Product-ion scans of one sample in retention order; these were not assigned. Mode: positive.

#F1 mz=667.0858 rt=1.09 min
204.975 ; intensité 46 / 360.993 ; intensité 65 / 394.753 ; intensité 49 / 455.990 ; intensité 46 / 475.975 ; intensité 51 / 478.959 ; intensité 53 / 540.010 ; intensité 150 / 622.026 ; intensité 999 / 623.015 ; intensité 130

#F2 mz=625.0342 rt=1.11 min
477.988 ; intensité 67 / 540.006 ; intensité 179 / 558.016 ; intensité 56 / 622.029 ; intensité 999 / 623.032 ; intensité 261

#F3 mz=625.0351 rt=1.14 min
477.993 ; intensité 66 / 540.009 ; intensité 146 / 558.019 ; intensité 41 / 622.033 ; intensité 999 / 623.036 ; intensité 261

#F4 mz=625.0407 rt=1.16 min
477.987 ; intensité 60 / 540.005 ; intensité 170 / 558.018 ; intensité 56 / 622.028 ; intensité 999 / 623.032 ; intensité 282

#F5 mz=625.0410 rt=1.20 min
477.988 ; intensité 52 / 540.005 ; intensité 149 / 622.029 ; intensité 999 / 623.032 ; intensité 274

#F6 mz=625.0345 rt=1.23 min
477.989 ; intensité 57 / 540.006 ; intensité 141 / 558.012 ; intensité 57 / 622.029 ; intensité 999 / 623.033 ; intensité 261

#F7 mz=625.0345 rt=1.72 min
393.970 ; intensité 43 / 477.987 ; intensité 55 / 540.003 ; intensité 151 / 622.028 ; intensité 999 / 623.032 ; intensité 273

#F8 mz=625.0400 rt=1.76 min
393.967 ; intensité 43 / 477.989 ; intensité 68 / 540.003 ; intensité 157 / 558.017 ; intensité 49 / 622.028 ; intensité 999 / 623.032 ; intensité 247

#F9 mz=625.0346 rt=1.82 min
393.967 ; intensité 44 / 477.987 ; intensité 57 / 540.007 ; intensité 154 / 558.019 ; intensité 52 / 622.029 ; intensité 999 / 623.032 ; intensité 277

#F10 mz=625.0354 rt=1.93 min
393.971 ; intensité 45 / 475.996 ; intensité 50 / 477.991 ; intensité 79 / 540.008 ; intensité 149 / 558.018 ; intensité 45 / 622.031 ; intensité 999 / 623.034 ; intensité 281

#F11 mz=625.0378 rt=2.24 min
455.989 ; intensité 42 / 477.987 ; intensité 66 / 540.001 ; intensité 168 / 558.021 ; intensité 41 / 622.024 ; intensité 999 / 623.026 ; intensité 294

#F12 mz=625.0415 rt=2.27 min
477.989 ; intensité 67 / 540.007 ; intensité 142 / 622.028 ; intensité 999 / 623.029 ; intensité 255

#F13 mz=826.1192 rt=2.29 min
188.071 ; intensité 620 / 189.075 ; intensité 54 / 205.098 ; intensité 233 / 622.031 ; intensité 999 / 623.014 ; intensité 64

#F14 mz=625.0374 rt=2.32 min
455.984 ; intensité 41 / 477.991 ; intensité 75 / 540.009 ; intensité 153 / 558.017 ; intensité 50 / 622.032 ; intensité 999 / 623.036 ; intensité 252

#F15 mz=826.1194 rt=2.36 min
188.071 ; intensité 631 / 189.075 ; intensité 113 / 205.096 ; intensité 232 / 622.029 ; intensité 999 / 623.031 ; intensité 142 / 624.039 ; intensité 53

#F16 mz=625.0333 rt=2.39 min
477.988 ; intensité 65 / 540.008 ; intensité 190 / 622.032 ; intensité 999 / 623.034 ; intensité 276

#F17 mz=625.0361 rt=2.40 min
475.996 ; intensité 40 / 477.991 ; intensité 78 / 540.005 ; intensité 163 / 558.018 ; intensité 44 / 622.030 ; intensité 999 / 623.033 ; intensité 272

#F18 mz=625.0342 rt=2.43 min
477.990 ; intensité 56 / 540.007 ; intensité 153 / 558.016 ; intensité 47 / 622.030 ; intensité 999 / 623.032 ; intensité 259

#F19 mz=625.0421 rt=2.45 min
477.989 ; intensité 70 / 540.005 ; intensité 121 / 541.008 ; intensité 43 / 558.018 ; intensité 57 / 622.029 ; intensité 999 / 623.032 ; intensité 256

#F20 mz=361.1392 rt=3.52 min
182.098 ; intensité 183 / 185.105 ; intensité 354 / 199.091 ; intensité 384 / 199.125 ; intensité 500 / 200.100 ; intensité 526 / 213.103 ; intensité 564 / 214.107 ; intensité 300 / 227.118 ; intensité 679 / 240.083 ; intensité 170 / 241.097 ; intensité 411 / 255.111 ; intensité 473 / 273.124 ; intensité 999 / 283.107 ; intensité 256 / 301.126 ; intensité 188

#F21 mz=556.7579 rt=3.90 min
110.073 ; intensité 96 / 136.077 ; intensité 204 / 163.062 ; intensité 58 / 186.108 ; intensité 111 / 207.127 ; intensité 102 / 235.121 ; intensité 219 / 237.126 ; intensité 999 / 238.122 ; intensité 77 / 265.117 ; intensité 294 / 285.136 ; intensité 92 / 349.159 ; intensité 61 / 382.145 ; intensité 71 / 387.048 ; intensité 61 / 425.082 ; intensité 62

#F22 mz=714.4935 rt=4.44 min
86.098 ; intensité 281 / 102.057 ; intensité 352 / 104.055 ; intensité 352 / 129.105 ; intensité 808 / 136.077 ; intensité 231 / 149.079 ; intensité 234 / 187.148 ; intensité 333 / 201.127 ; intensité 301 / 215.141 ; intensité 216 / 229.124 ; intensité 313 / 243.085 ; intensité 245 / 260.111 ; intensité 999 / 373.197 ; intensité 482 / 602.696 ; intensité 250

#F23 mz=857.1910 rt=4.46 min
102.057 ; intensité 262 / 229.121 ; intensité 434 / 260.112 ; intensité 999 / 373.206 ; intensité 230 / 602.360 ; intensité 279 / 602.694 ; intensité 511 / 603.037 ; intensité 298 / 635.381 ; intensité 241 / 635.719 ; intensité 394 / 678.399 ; intensité 518 / 678.739 ; intensité 438 / 679.064 ; intensité 415 / 682.904 ; intensité 311 / 838.507 ; intensité 229

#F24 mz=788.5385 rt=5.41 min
129.103 ; intensité 56 / 130.099 ; intensité 64 / 136.076 ; intensité 133 / 141.100 ; intensité 48 / 149.076 ; intensité 44 / 183.071 ; intensité 45 / 184.073 ; intensité 999 / 185.078 ; intensité 185 / 186.082 ; intensité 72 / 189.112 ; intensité 46 / 211.137 ; intensité 56 / 367.199 ; intensité 48 / 394.087 ; intensité 50 / 788.547 ; intensité 84

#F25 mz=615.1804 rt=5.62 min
104.106 ; intensité 71 / 159.114 ; intensité 51 / 184.069 ; intensité 166 / 225.161 ; intensité 54 / 301.154 ; intensité 58 / 305.805 ; intensité 50 / 349.336 ; intensité 52 / 378.206 ; intensité 62 / 395.293 ; intensité 67 / 481.222 ; intensité 58 / 556.158 ; intensité 70 / 557.180 ; intensité 58 / 615.179 ; intensité 999

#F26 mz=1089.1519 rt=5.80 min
120.078 ; intensité 263 / 138.054 ; intensité 434 / 168.066 ; intensité 480 / 173.132 ; intensité 170 / 186.076 ; intensité 279 / 204.087 ; intensité 999 / 258.144 ; intensité 650 / 290.083 ; intensité 370 / 308.095 ; intensité 169 / 332.096 ; intensité 155 / 366.139 ; intensité 804 / 367.145 ; intensité 235 / 426.238 ; intensité 157 / 567.202 ; intensité 279

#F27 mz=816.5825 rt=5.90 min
84.078 ; intensité 87 / 86.099 ; intensité 125 / 102.058 ; intensité 103 / 110.072 ; intensité 134 / 157.133 ; intensité 126 / 159.088 ; intensité 170 / 184.073 ; intensité 999 / 186.089 ; intensité 93 / 211.146 ; intensité 129 / 231.114 ; intensité 134 / 254.142 ; intensité 97 / 255.154 ; intensité 111 / 315.128 ; intensité 143 / 356.203 ; intensité 148

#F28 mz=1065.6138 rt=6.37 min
184.074 ; intensité 837 / 337.272 ; intensité 92 / 361.274 ; intensité 80 / 520.338 ; intensité 999 / 521.342 ; intensité 224 / 522.279 ; intensité 93 / 544.339 ; intensité 140 / 546.287 ; intensité 127 / 547.285 ; intensité 51

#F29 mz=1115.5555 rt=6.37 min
106.051 ; intensité 294 / 184.073 ; intensité 625 / 361.275 ; intensité 433 / 385.271 ; intensité 380 / 386.272 ; intensité 243 / 544.342 ; intensité 377 / 545.349 ; intensité 235 / 546.283 ; intensité 533 / 547.291 ; intensité 288 / 552.275 ; intensité 215 / 568.259 ; intensité 662 / 568.338 ; intensité 318 / 570.285 ; intensité 999 / 571.287 ; intensité 425

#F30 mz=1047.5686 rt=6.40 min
184.074 ; intensité 440 / 287.232 ; intensité 74 / 361.276 ; intensité 314 / 362.277 ; intensité 110 / 484.281 ; intensité 196 / 502.290 ; intensité 999 / 503.296 ; intensité 297 / 504.306 ; intensité 82 / 524.275 ; intensité 81 / 526.292 ; intensité 108 / 544.335 ; intensité 221 / 545.341 ; intensité 122 / 548.287 ; intensité 127 / 568.337 ; intensité 85

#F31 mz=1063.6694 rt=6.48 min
104.107 ; intensité 290 / 184.049 ; intensité 40 / 184.073 ; intensité 169 / 520.341 ; intensité 999 / 521.345 ; intensité 304 / 522.352 ; intensité 61 / 542.322 ; intensité 185 / 544.279 ; intensité 46 / 544.341 ; intensité 722 / 545.343 ; intensité 269 / 647.448 ; intensité 49 / 1063.676 ; intensité 201

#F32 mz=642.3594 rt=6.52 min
104.071 ; intensité 55 / 122.064 ; intensité 70 / 125.005 ; intensité 49 / 140.072 ; intensité 82 / 152.069 ; intensité 70 / 170.082 ; intensité 49 / 188.091 ; intensité 286 / 220.029 ; intensité 51 / 308.298 ; intensité 49 / 339.289 ; intensité 999 / 340.292 ; intensité 143 / 341.294 ; intensité 53 / 462.294 ; intensité 51 / 558.317 ; intensité 70

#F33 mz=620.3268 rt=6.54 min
184.073 ; intensité 95 / 287.949 ; intensité 66 / 331.952 ; intensité 123 / 351.959 ; intensité 80 / 353.955 ; intensité 89 / 393.968 ; intensité 211 / 413.976 ; intensité 170 / 415.972 ; intensité 143 / 455.991 ; intensité 222 / 475.992 ; intensité 178 / 477.988 ; intensité 387 / 540.003 ; intensité 999 / 541.009 ; intensité 129 / 558.018 ; intensité 254

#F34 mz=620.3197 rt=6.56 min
184.073 ; intensité 252 / 289.944 ; intensité 98 / 331.952 ; intensité 128 / 393.972 ; intensité 252 / 413.976 ; intensité 176 / 415.969 ; intensité 144 / 416.958 ; intensité 75 / 435.308 ; intensité 140 / 455.986 ; intensité 266 / 475.993 ; intensité 252 / 477.985 ; intensité 581 / 540.004 ; intensité 999 / 541.007 ; intensité 126 / 558.011 ; intensité 304

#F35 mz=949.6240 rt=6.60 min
130.064 ; intensité 41 / 184.072 ; intensité 999 / 215.142 ; intensité 55 / 313.267 ; intensité 78 / 478.330 ; intensité 58 / 496.336 ; intensité 746 / 497.269 ; intensité 42 / 497.344 ; intensité 232 / 498.251 ; intensité 57 / 498.321 ; intensité 49 / 518.321 ; intensité 56

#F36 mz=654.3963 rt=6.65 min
162.063 ; intensité 40 / 174.082 ; intensité 130 / 184.074 ; intensité 999 / 185.077 ; intensité 61 / 185.102 ; intensité 46 / 196.060 ; intensité 51 / 333.207 ; intensité 172 / 339.292 ; intensité 86 / 373.181 ; intensité 51 / 462.239 ; intensité 41 / 497.327 ; intensité 50 / 652.395 ; intensité 57

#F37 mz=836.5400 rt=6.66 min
104.107 ; intensité 328 / 184.072 ; intensité 405 / 459.247 ; intensité 268 / 460.247 ; intensité 124 / 518.320 ; intensité 999 / 519.322 ; intensité 262 / 520.333 ; intensité 77

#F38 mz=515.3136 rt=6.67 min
104.106 ; intensité 998 / 105.109 ; intensité 70 / 146.979 ; intensité 81 / 240.101 ; intensité 60 / 313.271 ; intensité 132 / 449.192 ; intensité 49 / 459.246 ; intensité 999 / 460.249 ; intensité 47 / 478.258 ; intensité 51 / 478.327 ; intensité 165 / 479.331 ; intensité 49

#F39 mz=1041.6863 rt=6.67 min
104.108 ; intensité 103 / 184.073 ; intensité 144 / 496.335 ; intensité 999 / 497.337 ; intensité 244 / 498.346 ; intensité 45 / 546.353 ; intensité 716 / 547.356 ; intensité 223 / 548.365 ; intensité 42 / 649.453 ; intensité 40 / 1041.679 ; intensité 372

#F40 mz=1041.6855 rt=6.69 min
104.107 ; intensité 141 / 184.073 ; intensité 126 / 496.338 ; intensité 999 / 497.342 ; intensité 257 / 498.343 ; intensité 46 / 518.324 ; intensité 46 / 546.354 ; intensité 819 / 547.358 ; intensité 280 / 548.360 ; intensité 82 / 1041.692 ; intensité 309

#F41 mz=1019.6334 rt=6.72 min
184.074 ; intensité 137 / 496.339 ; intensité 999 / 497.343 ; intensité 278 / 498.355 ; intensité 53 / 499.339 ; intensité 40 / 518.325 ; intensité 97 / 522.359 ; intensité 107 / 523.372 ; intensité 43 / 544.338 ; intensité 46 / 1017.688 ; intensité 257

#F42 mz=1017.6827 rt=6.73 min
104.105 ; intensité 148 / 184.072 ; intensité 844 / 185.075 ; intensité 44 / 230.102 ; intensité 45 / 339.289 ; intensité 41 / 496.338 ; intensité 999 / 497.344 ; intensité 303 / 498.342 ; intensité 70 / 518.315 ; intensité 79 / 522.358 ; intensité 411 / 523.358 ; intensité 139 / 1017.685 ; intensité 176

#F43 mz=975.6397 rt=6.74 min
104.109 ; intensité 65 / 184.073 ; intensité 233 / 478.329 ; intensité 47 / 496.265 ; intensité 42 / 496.337 ; intensité 999 / 497.339 ; intensité 240 / 498.343 ; intensité 90 / 502.295 ; intensité 44

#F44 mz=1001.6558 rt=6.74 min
184.072 ; intensité 999 / 339.290 ; intensité 77 / 462.299 ; intensité 76 / 480.308 ; intensité 190 / 481.306 ; intensité 42 / 496.351 ; intensité 50 / 518.322 ; intensité 73 / 519.322 ; intensité 57 / 521.331 ; intensité 41 / 522.350 ; intensité 767 / 523.361 ; intensité 276 / 524.333 ; intensité 43

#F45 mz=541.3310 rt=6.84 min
86.098 ; intensité 86 / 104.106 ; intensité 863 / 105.104 ; intensité 44 / 146.983 ; intensité 68 / 184.074 ; intensité 111 / 258.040 ; intensité 41 / 314.064 ; intensité 54 / 339.294 ; intensité 116 / 340.267 ; intensité 47 / 476.214 ; intensité 41 / 485.261 ; intensité 999 / 486.253 ; intensité 134 / 504.339 ; intensité 154 / 522.363 ; intensité 51

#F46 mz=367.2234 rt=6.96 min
91.053 ; intensité 841 / 107.086 ; intensité 565 / 117.068 ; intensité 511 / 122.096 ; intensité 999 / 129.068 ; intensité 845 / 131.086 ; intensité 850 / 133.089 ; intensité 886 / 143.089 ; intensité 719 / 146.106 ; intensité 678 / 174.127 ; intensité 538 / 175.133 ; intensité 814 / 184.068 ; intensité 556 / 216.175 ; intensité 520 / 288.196 ; intensité 638

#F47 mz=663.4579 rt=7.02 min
184.073 ; intensité 140 / 325.214 ; intensité 190 / 326.213 ; intensité 43 / 343.224 ; intensité 999 / 344.228 ; intensité 195

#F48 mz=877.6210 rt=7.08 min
86.093 ; intensité 59 / 104.102 ; intensité 49 / 148.984 ; intensité 49 / 184.073 ; intensité 999 / 185.080 ; intensité 128 / 192.164 ; intensité 49 / 208.011 ; intensité 58 / 282.085 ; intensité 49 / 676.562 ; intensité 47 / 776.319 ; intensité 45 / 782.511 ; intensité 47 / 859.605 ; intensité 126 / 859.641 ; intensité 100 / 860.613 ; intensité 62

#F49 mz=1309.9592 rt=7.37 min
184.070 ; intensité 196 / 524.371 ; intensité 999 / 525.377 ; intensité 240 / 627.487 ; intensité 58 / 785.590 ; intensité 51 / 786.597 ; intensité 204 / 787.604 ; intensité 129 / 788.560 ; intensité 108 / 789.545 ; intensité 80 / 1047.736 ; intensité 305 / 1048.733 ; intensité 214 / 1049.756 ; intensité 70 / 1050.740 ; intensité 63 / 1309.965 ; intensité 240

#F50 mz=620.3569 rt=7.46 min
184.073 ; intensité 999 / 185.076 ; intensité 76 / 331.955 ; intensité 190 / 351.962 ; intensité 60 / 353.954 ; intensité 82 / 393.971 ; intensité 129 / 413.975 ; intensité 110 / 415.975 ; intensité 112 / 455.982 ; intensité 168 / 475.991 ; intensité 179 / 477.993 ; intensité 252 / 479.347 ; intensité 68 / 540.006 ; intensité 549 / 558.020 ; intensité 304

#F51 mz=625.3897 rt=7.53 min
184.073 ; intensité 999 / 185.075 ; intensité 53 / 540.002 ; intensité 75 / 622.025 ; intensité 385 / 623.028 ; intensité 188

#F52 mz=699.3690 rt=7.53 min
95.090 ; intensité 65 / 109.027 ; intensité 63 / 109.106 ; intensité 84 / 121.100 ; intensité 81 / 123.119 ; intensité 72 / 184.074 ; intensité 999 / 267.274 ; intensité 64 / 425.326 ; intensité 82 / 439.288 ; intensité 82 / 439.340 ; intensité 639 / 440.280 ; intensité 64 / 440.344 ; intensité 319 / 463.354 ; intensité 176 / 464.338 ; intensité 106

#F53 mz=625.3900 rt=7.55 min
184.073 ; intensité 999 / 185.074 ; intensité 80 / 393.972 ; intensité 56 / 475.996 ; intensité 48 / 477.997 ; intensité 90 / 481.343 ; intensité 41 / 540.002 ; intensité 119 / 558.026 ; intensité 70 / 622.030 ; intensité 939 / 623.031 ; intensité 290

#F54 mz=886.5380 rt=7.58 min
184.039 ; intensité 55 / 184.074 ; intensité 999 / 185.076 ; intensité 95 / 341.295 ; intensité 65 / 626.541 ; intensité 59 / 627.539 ; intensité 109 / 628.553 ; intensité 51 / 884.536 ; intensité 105

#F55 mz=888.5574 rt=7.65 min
184.072 ; intensité 999 / 185.075 ; intensité 108 / 627.526 ; intensité 112 / 628.535 ; intensité 46

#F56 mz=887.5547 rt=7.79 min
129.067 ; intensité 41 / 184.074 ; intensité 999 / 185.078 ; intensité 112 / 217.185 ; intensité 41 / 318.093 ; intensité 43 / 341.304 ; intensité 72 / 342.301 ; intensité 65 / 361.261 ; intensité 65 / 627.542 ; intensité 133 / 628.556 ; intensité 56 / 825.470 ; intensité 69

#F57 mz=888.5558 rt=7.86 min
151.077 ; intensité 55 / 184.073 ; intensité 999 / 185.078 ; intensité 50 / 341.302 ; intensité 91 / 625.509 ; intensité 53 / 627.537 ; intensité 120 / 628.537 ; intensité 118

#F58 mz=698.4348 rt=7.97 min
86.092 ; intensité 86 / 87.033 ; intensité 58 / 135.108 ; intensité 53 / 151.114 ; intensité 66 / 184.075 ; intensité 999 / 219.009 ; intensité 55 / 339.282 ; intensité 54 / 345.243 ; intensité 57 / 395.307 ; intensité 51 / 515.368 ; intensité 275 / 516.368 ; intensité 110 / 639.341 ; intensité 81 / 640.348 ; intensité 61 / 698.431 ; intensité 101

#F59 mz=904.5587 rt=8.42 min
125.087 ; intensité 75 / 184.071 ; intensité 999 / 185.082 ; intensité 117 / 267.998 ; intensité 185 / 284.001 ; intensité 174 / 303.988 ; intensité 57 / 305.982 ; intensité 150 / 325.017 ; intensité 81 / 339.292 ; intensité 76 / 480.155 ; intensité 57 / 586.234 ; intensité 58 / 603.535 ; intensité 59 / 627.537 ; intensité 69 / 643.475 ; intensité 60

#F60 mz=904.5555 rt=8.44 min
119.088 ; intensité 74 / 184.072 ; intensité 999 / 216.056 ; intensité 66 / 267.993 ; intensité 120 / 283.995 ; intensité 127 / 305.979 ; intensité 178 / 324.997 ; intensité 64 / 326.997 ; intensité 114 / 342.313 ; intensité 97 / 589.511 ; intensité 79 / 590.288 ; intensité 98 / 603.537 ; intensité 74 / 627.539 ; intensité 69 / 888.542 ; intensité 70

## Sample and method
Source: Mus musculus
Mass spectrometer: maXis
Study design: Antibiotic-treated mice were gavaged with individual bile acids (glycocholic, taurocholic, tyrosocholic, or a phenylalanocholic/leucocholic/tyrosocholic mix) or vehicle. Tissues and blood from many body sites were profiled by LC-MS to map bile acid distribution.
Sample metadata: extract: methanol-water (7:3); background: antibiotic treated (ampicillin, vancomycin, neomycin, metronidazole); health: healthy; material: blood; method: C18 reverse phase, ESI positive, maXis Impact HD; treatment: gavage of Tyrosocholic acid
Data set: Antibiotic Mice All Tissue
